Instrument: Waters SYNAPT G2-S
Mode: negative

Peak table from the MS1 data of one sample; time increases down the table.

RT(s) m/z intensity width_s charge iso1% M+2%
277 295.181 2.5e2 32 - - -
277 196.062 2.5e2 104 - - -
277 365.156 2.5e2 82 - - -
277 327.264 2.4e2 47 - - -
277 405.268 2.4e2 44 - - -
277 193.099 2.3e2 35 - - -
277 291.080 2.2e2 24 - - -
277 660.404 2.2e2 87 - - -
277 224.130 2.2e2 29 - - -
280 1064.655 3.8e2 148 - - -
280 171.103 3.4e2 321 - - -
280 311.296 2.8e2 125 - - -
280 470.197 2.6e2 58 - - -
280 354.151 2.5e2 67 - - -
280 239.093 2.4e2 20 - - -
280 411.221 2.2e2 61 - - -
280 193.160 2.0e2 23 - - -
283 1017.663 3.4e2 156 1 55 -
283 354.205 2.2e2 46 - - -
283 614.401 2.0e2 29 - - -
283 281.107 2.0e2 26 - - -
283 627.412 1.9e2 26 - - -
286 627.457 4.6e2 104 1 62 -
286 187.939 4.4e2 119 - - -
286 223.099 4.0e2 35 - - -
286 277.182 3.3e2 130 - - -
286 209.095 2.8e2 119 - - -
286 327.164 2.4e2 81 - - -
286 391.253 2.2e2 29 - - -
289 102.957 3.1e2 216 - - -
289 631.496 2.8e2 96 - - -
289 369.176 2.8e2 93 - - -
289 229.145 2.7e2 64 - - -
289 251.166 2.6e2 183 - - -
289 379.178 2.4e2 23 - - -
289 473.312 2.3e2 44 - - -
289 145.050 2.1e2 26 - - -
294 283.155 2.9e2 165 - - -
294 223.134 2.8e2 29 - - -
294 258.053 2.7e2 90 - - -
